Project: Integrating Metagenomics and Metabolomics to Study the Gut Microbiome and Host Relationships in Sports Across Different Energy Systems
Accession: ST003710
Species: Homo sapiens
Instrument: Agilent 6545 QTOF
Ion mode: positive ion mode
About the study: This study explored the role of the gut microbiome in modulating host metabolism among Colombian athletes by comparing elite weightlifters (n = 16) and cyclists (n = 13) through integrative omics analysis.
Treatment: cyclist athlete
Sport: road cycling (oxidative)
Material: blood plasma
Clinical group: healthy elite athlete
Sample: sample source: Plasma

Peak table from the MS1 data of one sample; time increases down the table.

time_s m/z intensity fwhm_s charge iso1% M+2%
454 607.254 2.4e3 4 - - -
454 919.781 1.5e3 13 - - -
454 738.176 1.3e3 8 - - -
455 948.081 5.1e3 8 - - -
455 568.244 4.0e3 4 1 44 -
455 584.264 3.7e3 4 - - -
455 737.846 3.1e3 16 - - -
455 107.049 2.9e3 7 - - -
455 830.199 2.9e3 6 - - -
455 948.513 2.7e3 9 - - -
455 947.792 2.7e3 9 1 42 -
455 583.256 2.2e3 6 - - -
455 948.655 1.9e3 17 - - -
455 920.064 1.6e3 11 - - -
455 663.863 1.3e3 14 - - -
455 804.809 1.3e3 14 2 101 -
455 75.974 1.3e3 14 - - -
455 664.163 1.3e3 10 - - -
455 805.186 1.2e3 10 - - -
455 637.176 1.2e3 4 - - -
455 1072.909 1.2e3 17 2 68 -
456 829.699 6.5e3 11 - - -
456 947.799 2.4e3 8 1 47 -
456 919.640 2.0e3 12 - - -
456 919.926 1.9e3 11 - - -
456 316.249 1.2e3 7 - - -
456 235.093 1.2e3 6 - - -
457 737.400 1.8e3 12 - - -
457 70.942 1.8e3 14 - - -
457 664.059 1.5e3 10 - - -
457 920.212 1.2e3 8 - - -
458 829.949 4.7e3 11 - - -
458 664.263 1.3e3 15 - - -
459 209.118 6.6e3 5 - - -
459 135.044 4.9e3 449 - - -
459 251.127 4.4e3 4 - - -
460 430.296 7.7e3 4 1 28 -
460 448.306 4.4e3 4 - - -
460 488.299 2.4e3 4 1 25 -
460 1047.725 2.3e3 6 - - -
